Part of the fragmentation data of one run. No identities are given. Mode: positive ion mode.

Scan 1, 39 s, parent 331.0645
TOP [over 50%] | 121.0263
MID [4 to 15%] | 111.0426 / 137.0542 / 139.0396 / 145.0470 / 149.0610 / 163.0381 / 169.2116 / 172.0618 / 198.0389 / 243.1278 / 244.0484 / 272.0829 / 329.0985

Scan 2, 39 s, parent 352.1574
TOP [over 50%] | 352.1572
HIGH [15 to 50%] | 160.0743 / 248.1073
MID [4 to 15%] | 86.0570 / 104.0689 / 143.0137 / 159.0571 / 161.0782 / 193.1179 / 212.0891 / 252.8086 / 266.1321 / 310.1316 / 319.0463

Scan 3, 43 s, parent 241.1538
TOP [over 50%] | 241.1523
HIGH [15 to 50%] | 173.0574
MID [4 to 15%] | 85.0275 / 103.1422 / 121.0171 / 131.0434 / 189.0732 / 193.7666 / 194.9813 / 204.0391 / 207.0342 / 208.1089 / 214.1021 / 216.9739

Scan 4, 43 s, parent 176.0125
TOP [over 50%] | 116.9755 / 122.0060 / 158.0009 / 166.0499
HIGH [15 to 50%] | 121.0678 / 157.1234

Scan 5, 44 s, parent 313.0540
TOP [over 50%] | 121.0273
MID [4 to 15%] | 97.9985 / 122.0312 / 149.0580 / 189.0544 / 197.0369 / 199.0826 / 202.0336 / 220.1030 / 231.0546 / 235.0514 / 247.0483 / 271.0927 / 311.0764

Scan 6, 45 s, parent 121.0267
TOP [over 50%] | 121.0275
MID [4 to 15%] | 96.9934
LOW [up to 4%] | 79.9771 / 94.0233

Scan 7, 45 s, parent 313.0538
TOP [over 50%] | 121.0262
MID [4 to 15%] | 121.0616 / 122.0329 / 132.0772 / 149.0606 / 168.0731 / 177.0171 / 187.9970 / 203.9827 / 219.0951 / 219.9343 / 231.9994 / 250.8678 / 311.0804

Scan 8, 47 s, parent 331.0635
TOP [over 50%] | 121.0257
HIGH [15 to 50%] | 120.0444 / 149.0594
MID [4 to 15%] | 98.9590 / 122.0333 / 126.0690 / 133.0654 / 151.1177 / 156.0853 / 237.0025 / 242.0767 / 278.9169 / 307.0361 / 329.1362

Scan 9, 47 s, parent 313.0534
TOP [over 50%] | 121.0288
HIGH [15 to 50%] | 149.0571 / 231.0230 / 286.3297 / 294.9153 / 311.0217 / 311.0937
MID [4 to 15%] | 212.9567 / 228.0837 / 238.1296 / 241.9376 / 249.9811 / 288.0498 / 308.1217

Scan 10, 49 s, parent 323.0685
TOP [over 50%] | 130.0495 / 323.0709
HIGH [15 to 50%] | 84.0434 / 84.1098 / 113.0318 / 131.0423 / 199.0720 / 231.0398 / 243.0417 / 263.0136 / 296.9987 / 315.0656 / 321.0693
MID [4 to 15%] | 188.0397

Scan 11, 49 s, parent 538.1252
TOP [over 50%] | 538.1210
HIGH [15 to 50%] | 231.0405 / 306.0592 / 334.0543
MID [4 to 15%] | 131.9923 / 148.0551 / 166.0904 / 171.0767 / 184.0563 / 265.0317 / 289.0264 / 409.0908 / 476.1091 / 507.4947

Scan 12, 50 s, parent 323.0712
TOP [over 50%] | 130.0497 / 323.0687
HIGH [15 to 50%] | 76.0365 / 84.0440 / 131.0411 / 146.0591 / 158.0584 / 160.0582 / 174.0518 / 305.0768
MID [4 to 15%] | 199.0681 / 218.0541 / 233.0569 / 254.9783

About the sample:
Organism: Citrus sinensis
Acquired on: maXis 4G
Preparation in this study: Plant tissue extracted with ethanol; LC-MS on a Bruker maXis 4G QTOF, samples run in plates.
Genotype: rootstock: Sour Orange
Hlb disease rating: 2
Material: Leaf
Health: Unclassified
Strain: Parson Brown
Dataset: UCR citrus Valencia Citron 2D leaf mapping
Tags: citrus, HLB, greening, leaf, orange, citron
